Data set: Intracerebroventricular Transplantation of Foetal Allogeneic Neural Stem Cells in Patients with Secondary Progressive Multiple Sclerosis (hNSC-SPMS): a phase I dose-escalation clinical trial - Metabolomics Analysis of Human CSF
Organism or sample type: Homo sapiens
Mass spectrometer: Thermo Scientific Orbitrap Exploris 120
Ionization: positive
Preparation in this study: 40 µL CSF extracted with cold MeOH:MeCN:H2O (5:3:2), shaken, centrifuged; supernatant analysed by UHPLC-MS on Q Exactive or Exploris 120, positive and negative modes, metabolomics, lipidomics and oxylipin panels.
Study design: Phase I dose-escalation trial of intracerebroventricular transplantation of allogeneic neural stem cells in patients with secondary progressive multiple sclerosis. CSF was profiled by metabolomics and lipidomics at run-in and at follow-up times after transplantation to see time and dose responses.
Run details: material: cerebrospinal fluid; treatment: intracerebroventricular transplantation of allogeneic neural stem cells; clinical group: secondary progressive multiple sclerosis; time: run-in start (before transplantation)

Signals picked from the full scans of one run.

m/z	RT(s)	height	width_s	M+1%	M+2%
422.8821	150	5.6e4	4	-	-
80.0495	151	5.4e5	6	-	-
487.3244	151	3.5e5	1	25	-
412.0930	151	2.6e5	6	-	-
283.2244	151	1.2e5	2	-	-
174.1277	151	1.5e5	10	-	-
121.9663	151	8.0e5	5	-	-
443.2981	151	6.9e5	1	22	-
298.2741	151	6.2e5	2	22	-
123.9645	151	4.8e5	3	-	-
103.9555	151	4.4e5	3	-	-
102.1279	151	2.6e5	30	-	-
105.9537	151	2.1e5	3	-	-
145.9792	151	1.3e5	6	-	-
184.9855	151	1.1e5	5	-	-
348.2874	151	8.6e4	2	-	-
795.2044	151	8.2e4	3	76	-
147.9774	151	7.9e4	5	-	-
339.3006	151	6.5e4	2	-	-
706.1754	151	6.2e4	2	-	-
308.2948	151	5.5e4	2	-	-
280.2635	151	7.4e5	1	16	-
711.1298	151	2.3e5	1	58	-
852.2308	151	1.1e5	4	-	-
343.3320	151	1.0e5	1	-	-
853.2311	151	1.0e5	3	80	-
394.3164	151	8.9e4	1	-	-
912.1976	151	8.8e4	4	-	-
790.2488	151	7.3e4	2	-	-
692.8356	151	6.6e4	6	-	-
760.8222	151	5.6e4	4	-	-
914.1965	151	5.1e4	4	-	-
501.1076	151	4.4e4	3	-	-
542.9278	151	4.3e4	4	-	-
355.2456	152	8.1e5	1	23	-
556.8601	152	6.9e4	5	-	-
624.8476	152	5.7e4	4	-	-
406.9527	152	5.6e4	5	-	-
701.1379	152	5.2e4	2	-	-
595.3820	152	4.7e4	1	-	-
633.1505	152	5.4e5	5	-	-
123.9645	152	4.2e5	3	-	-
593.1581	152	1.6e5	3	51	30
499.9050	152	6.9e4	5	-	-
304.8943	152	6.5e4	4	-	-
551.3559	152	6.3e4	2	-	-
85.0762	153	5.9e5	2	-	-
99.0555	153	4.2e5	2	-	-
170.1175	153	9.4e4	1	-	-
100.0759	153	6.3e4	5	-	-
113.0711	153	6.3e5	1	-	-
124.0870	153	4.9e5	1	-	-
83.0605	153	4.3e5	2	-	-
352.2459	153	2.7e5	1	-	-
87.0918	153	2.1e5	1	-	-
101.0712	153	1.2e5	1	-	-
621.0779	153	1.0e5	2	52	31
651.1249	153	7.2e4	2	46	64
95.0605	153	5.5e4	3	-	-
108.0684	153	4.6e4	2	-	-
861.1838	153	4.3e4	4	42	-
561.1110	153	5.3e5	2	45	29
303.2530	153	4.9e5	1	-	-
285.2425	153	4.7e5	1	-	-
634.1510	153	2.8e5	5	61	-
463.3033	153	2.3e5	2	30	-
560.1318	153	1.6e5	5	58	-
933.2038	153	1.4e5	4	54	31
507.3294	153	1.2e5	2	35	-
554.1762	153	8.9e4	5	-	-
917.1532	153	5.7e4	2	-	-
406.2930	153	5.5e4	1	-	-
918.1534	153	5.4e4	3	59	-
220.1163	153	5.3e4	1	-	-
213.1417	153	5.2e4	4	-	-
395.2769	153	3.5e5	2	19	-
623.0572	153	3.2e5	1	50	28
419.2770	153	3.0e5	1	20	-
346.2717	153	3.0e5	2	21	-
618.1017	153	2.8e5	1	48	35
691.0447	153	2.1e5	1	-	-
628.1951	153	2.1e5	5	50	-
713.0266	153	1.1e5	1	69	-
783.1666	153	9.6e4	2	67	68
324.2898	153	8.3e4	3	-	-
645.0391	153	8.1e4	1	-	-
171.1491	153	6.7e4	5	-	-
703.8675	153	4.7e4	5	-	-
913.1980	153	4.6e4	4	-	-
399.2143	153	4.4e4	1	-	-
414.3215	153	4.3e4	1	-	-
103.9555	154	3.7e5	2	-	-
392.3136	154	2.8e5	1	21	-
612.2003	154	2.4e5	2	62	40
375.2506	154	2.4e5	1	28	-
776.2326	154	1.6e5	5	64	-
617.1555	154	1.4e5	2	54	-
370.3317	154	9.6e4	1	-	-
926.2491	154	6.5e4	2	82	72
836.1995	154	5.6e4	3	-	-
373.2952	154	5.6e4	2	-	-
523.1827	154	5.2e4	2	-	-
781.1883	154	4.4e5	7	61	43
390.2980	154	2.8e5	3	24	-
363.2507	154	2.0e5	1	15	-
105.9537	154	1.9e5	2	-	-
493.0428	154	1.1e5	1	-	-
693.1179	154	1.0e5	2	64	-
334.3106	154	1.0e5	1	-	-
688.1619	154	7.6e4	2	67	55
503.3559	154	5.0e4	1	-	-
785.1861	154	4.4e4	4	-	-
539.0479	154	2.1e5	1	34	-
278.2479	154	1.6e5	3	-	-
431.0680	154	1.5e5	4	29	20
637.1090	154	1.2e5	2	56	-
471.0606	154	8.7e4	2	-	-
368.3161	154	6.8e4	2	-	-
632.1540	154	5.8e4	1	-	-
372.2873	154	4.6e4	2	-	-
172.1332	155	1.2e5	1	-	-
73.0465	155	3.3e5	1	-	-
341.2664	155	2.4e5	2	-	-
645.0933	155	1.1e5	1	-	-
241.0742	155	8.9e5	1	-	-
168.0550	155	7.5e5	1	-	-
322.0777	155	6.7e5	2	30	14
543.0720	155	5.7e5	1	-	-
484.1505	155	5.1e5	2	-	-
300.0610	155	4.6e5	1	-	-
177.0398	155	4.2e5	1	-	-
713.1071	155	4.1e5	1	63	30
150.0444	155	3.8e5	2	-	-
331.2842	155	3.6e5	2	-	-
621.0877	155	2.9e5	1	-	-
207.0331	155	2.8e5	2	-	-
282.0510	155	2.7e5	1	-	-
338.1092	155	2.7e5	1	-	-
545.0688	155	2.7e5	1	-	-
770.8514	155	2.5e5	9	-	-
174.0402	155	2.5e5	1	-	-
519.1389	155	2.4e5	2	-	-
301.0588	155	2.4e5	1	-	-
517.0503	155	2.4e5	1	-	-
191.0709	155	2.2e5	2	-	-
225.0430	155	2.2e5	1	-	-
207.0866	155	2.2e5	2	-	-
375.0953	155	2.1e5	2	-	-
597.1265	155	2.1e5	1	-	-
226.0603	155	1.9e5	2	-	-
249.0585	155	1.9e5	1	-	-
242.0738	155	1.9e5	1	-	-
147.0644	155	1.7e5	2	-	-
121.4030	155	1.6e5	1	-	-
147.0663	155	1.5e5	2	-	-
169.0347	155	1.3e5	1	-	-
784.1871	155	1.2e5	7	-	-
566.8890	156	8.4e5	8	-	-
634.8766	156	6.0e5	8	-	-
702.8638	156	5.4e5	8	-	-
508.1892	156	4.5e5	2	45	20
264.0902	156	2.3e5	2	-	-
841.1547	156	2.0e5	4	54	84
283.0484	156	1.2e5	2	-	-
713.1259	156	1.1e5	4	-	-
809.5872	156	1.1e5	2	-	-
374.3030	156	3.9e5	2	-	-
140.0682	156	2.2e5	2	-	-
744.8520	156	1.4e5	5	-	-
437.1939	156	4.3e5	2	24	-
303.2531	156	3.7e5	1	-	-
285.2425	156	3.3e5	1	-	-
420.8851	156	1.9e5	4	-	-
917.1527	156	1.8e5	1	-	-
425.3237	156	1.5e5	1	-	-
372.2873	156	1.3e5	1	-	-
325.2351	156	1.3e5	1	-	-
649.3421	156	4.7e4	3	-	-
561.1110	157	3.5e5	2	34	30
283.2244	157	3.4e5	1	-	-
69.0446	157	1.4e5	11	-	-
693.4764	157	1.1e5	2	-	-
154.9902	157	1.0e5	11	-	-
101.0712	157	8.8e4	1	-	-
270.2792	157	6.1e5	1	-	-
852.2308	157	6.0e5	2	77	62
103.9555	157	4.4e5	2	-	-
105.9537	157	2.1e5	2	-	-
873.1605	157	1.2e5	2	68	60
413.0904	157	1.1e5	6	-	-
184.9855	157	7.3e4	12	-	-
612.2002	157	6.6e4	2	-	-
880.2620	157	6.0e4	1	-	-
113.9638	157	4.4e4	5	-	-
311.2193	157	2.9e5	1	-	-
556.8599	157	9.1e4	2	-	-
688.5209	157	8.0e4	2	-	-
150.1277	157	6.4e4	4	-	-
777.2334	157	5.9e4	3	80	-
556.1559	157	5.7e4	2	-	-
460.3402	157	4.9e4	1	-	-
121.9663	157	8.1e5	5	-	-
123.9645	157	5.0e5	5	-	-
545.0797	157	4.8e5	1	28	26
649.4504	157	2.1e5	2	34	-
705.2118	157	1.6e5	5	42	-
447.1005	157	1.3e5	2	36	-
644.4948	157	1.3e5	2	38	-
540.1242	157	1.2e5	1	47	-
199.1693	157	8.9e4	1	-	-
284.3312	157	8.0e4	9	-	-
424.3117	157	7.7e4	2	-	-
727.1431	157	7.3e4	2	58	-
629.0987	157	6.6e4	2	-	-
523.0975	157	5.8e4	2	-	-
703.8677	157	5.6e4	4	-	-
130.5334	157	4.5e4	4	-	-
513.1078	157	4.4e4	2	-	-
679.4184	158	4.0e5	1	30	-
613.1478	158	3.2e5	1	51	39
723.1434	158	1.0e5	4	59	55
521.1182	158	8.2e4	2	-	-
674.4629	158	6.4e4	1	-	-
427.2206	158	5.7e4	15	-	-
83.0605	158	8.5e5	2	-	-
355.0699	158	4.6e5	2	-	-
605.4240	158	3.6e5	2	33	10
711.1283	158	3.6e5	1	54	39
87.0918	158	3.3e5	1	-	-
600.4686	158	2.2e5	2	30	-
651.1040	158	1.9e5	1	44	-
657.1118	158	1.7e5	1	59	-
101.0712	158	1.4e5	1	-	-
89.5068	158	1.4e5	12	-	-
373.0807	158	1.4e5	1	21	-
232.1696	158	9.1e4	1	-	-
357.0669	158	8.5e4	2	-	-
125.0710	158	8.4e4	1	-	-
101.1075	158	7.8e4	4	-	-
147.9774	158	7.4e4	5	-	-
112.0181	158	6.9e4	11	-	-
127.0867	158	6.1e4	5	-	-
706.1726	158	5.7e4	1	-	-
166.0975	158	5.4e4	3	-	-
84.0809	158	5.1e4	1	-	-
271.2268	158	4.9e4	11	-	-
119.0857	158	4.5e4	2	-	-
228.2322	158	7.6e5	1	15	-
572.1507	158	6.4e4	1	-	-
645.0930	158	5.0e4	2	-	-
103.9556	158	4.1e5	2	-	-
147.9837	158	4.0e5	5	-	-
423.3083	158	2.4e5	4	-	-
158.0964	158	9.6e4	12	-	-
730.2457	158	4.7e4	4	-	-
561.3976	159	6.2e5	2	33	6
783.1672	159	3.2e5	2	66	47
638.1095	159	1.1e5	1	-	-
863.2504	159	9.5e4	1	-	-
632.1538	159	8.9e4	1	-	-
710.3947	159	8.6e4	1	-	-
593.1578	159	8.5e4	2	-	-
639.1070	159	7.8e4	1	-	-
577.1059	159	5.1e4	2	44	-
654.3325	159	8.3e5	1	39	9
637.3058	159	7.6e5	1	33	7
727.2754	159	5.4e5	1	28	-
700.3145	159	3.6e5	1	38	-
372.2873	159	3.4e5	2	24	-
682.3637	159	1.8e5	1	44	-
350.3054	159	1.2e5	2	27	-
795.2626	159	1.2e5	1	39	-
543.1366	159	8.6e4	2	41	-
778.2118	159	6.9e4	2	67	-
113.0711	159	5.0e5	1	-	-
124.0871	159	4.1e5	1	-	-
556.4421	159	3.9e5	2	29	-
87.0918	159	3.5e5	1	-	-
101.0711	159	1.6e5	1	-	-
649.1246	159	1.6e5	2	43	39
538.1814	159	1.3e5	2	49	31
656.2270	159	1.0e5	1	40	31
611.1685	159	5.3e4	2	-	-
110.5219	159	4.7e4	3	-	-
145.9855	160	8.0e5	5	-	-
512.4160	160	5.9e5	2	27	6
103.9555	160	4.1e5	1	-	-
145.9792	160	1.4e5	6	-	-
928.2490	160	7.0e4	2	-	-
595.1374	160	8.5e5	2	49	31
613.1480	160	3.3e5	2	43	-
657.1120	160	2.8e5	1	53	39
658.2058	160	2.1e5	2	48	37
329.1595	160	8.5e4	19	-	-
229.1410	160	6.3e4	10	-	-
651.1039	160	4.1e5	1	49	39
725.0991	160	9.0e4	2	-	-
468.3896	160	5.6e5	2	25	-
254.2479	160	2.3e5	2	19	-
926.2496	160	9.1e4	2	81	-
435.2026	160	6.2e4	1	-	-
931.2048	161	4.3e5	3	78	66
380.3371	161	2.2e5	2	24	-
174.1277	161	1.4e5	12	21	-
767.1360	161	1.4e5	3	66	49
574.3165	161	6.7e4	1	-	-
363.3106	161	5.8e4	2	-	-
80.0495	161	6.4e5	12	-	-
548.3010	161	6.3e5	1	37	7
427.3031	161	5.7e5	1	24	-
531.2744	161	5.3e5	1	34	6
713.1073	161	4.0e5	2	58	43
576.3323	161	3.5e5	1	39	-
424.3634	161	3.4e5	2	20	-
569.2302	161	1.6e5	1	38	-
708.1515	161	1.3e5	1	-	-
348.2874	161	1.0e5	3	-	-
762.1807	161	9.6e4	5	76	-
604.3636	161	7.3e4	1	-	-
391.1765	161	5.5e4	1	-	-
326.3054	161	4.7e4	1	-	-
109.0226	161	4.6e4	6	-	-
545.0797	161	4.4e5	2	42	27
655.1040	161	9.8e4	2	-	-
540.1242	161	8.2e4	1	-	-
100.0759	161	6.6e4	11	-	-
763.0840	161	5.0e5	1	49	41
690.1415	161	1.0e5	1	60	60
785.0661	161	9.5e4	2	50	-
691.3139	161	8.9e4	1	-	-
717.0787	161	8.6e4	1	-	-
242.2114	161	5.7e4	2	-	-
313.1138	162	8.4e5	1	-	-
427.2456	162	4.5e5	1	27	-
392.3136	162	4.4e5	2	22	-
135.0029	162	3.9e5	2	-	-
281.0511	162	3.9e5	1	-	-
322.0778	162	3.4e5	1	-	-
316.0920	162	2.4e5	1	-	-
300.0608	162	2.3e5	1	-	-
171.9430	162	1.6e5	1	-	-
561.1111	162	1.6e5	1	36	-
337.1291	162	1.4e5	1	-	-
338.1266	162	1.4e5	1	-	-
314.1126	162	1.1e5	2	-	-
745.1544	162	8.4e4	6	-	-
335.0958	162	7.8e4	2	-	-
282.0504	162	7.3e4	2	-	-
338.1091	162	6.9e4	1	-	-
228.2321	162	5.2e4	1	-	-
115.0731	162	4.8e4	2	-	-
324.0746	162	4.8e4	2	-	-
298.0861	162	4.6e4	2	-	-
323.0767	162	4.5e4	2	-	-
341.2663	162	6.8e5	3	18	-
835.1239	162	3.4e5	3	70	58
917.1530	162	3.2e5	5	93	70
397.2925	162	1.6e5	1	-	-
773.0739	162	1.6e5	1	59	-
228.1958	162	1.2e5	2	-	-
906.8262	162	1.0e5	4	-	-
264.0902	162	7.3e4	2	-	-
746.1546	162	6.8e4	5	-	-
789.1179	162	6.7e4	2	-	-
857.1054	162	6.7e4	2	53	48
935.1643	162	6.4e4	2	80	66
790.1183	162	5.4e4	2	66	-
214.1802	162	5.4e4	1	-	-
499.1283	162	1.3e5	1	-	-
110.5219	162	5.0e4	2	-	-
521.1184	163	1.3e5	1	40	31
570.1712	163	3.6e5	1	46	31
468.3896	163	1.5e5	1	-	-
171.1491	163	7.7e4	12	-	-
764.1790	163	5.1e4	8	-	-
523.0975	163	4.9e4	2	-	-
747.1522	163	4.7e4	5	-	-
83.0605	163	7.9e5	1	-	-
113.0711	163	6.6e5	1	-	-
336.3262	163	6.4e5	1	19	-
124.0870	163	5.4e5	1	-	-
87.0918	163	2.7e5	1	-	-
912.1975	163	2.2e5	3	89	63
101.0712	163	1.8e5	1	-	-
505.0871	163	1.6e5	2	28	25
163.0978	163	1.1e5	2	-	-
705.2116	163	8.0e4	6	-	-
88.0758	163	6.6e4	12	-	-
630.1931	163	6.6e4	6	-	-
166.0975	163	5.1e4	2	-	-
597.2018	163	4.9e4	2	-	-
403.1275	163	2.3e5	1	20	-
355.2820	163	1.8e5	4	22	-
424.3634	163	1.6e5	1	-	-
373.0980	163	1.6e5	2	15	-
372.2873	163	1.5e5	2	-	-
420.1541	163	1.1e5	1	-	-
350.3054	163	6.2e4	1	-	-
304.2999	163	5.6e4	12	-	-
763.0840	164	5.3e5	1	54	41
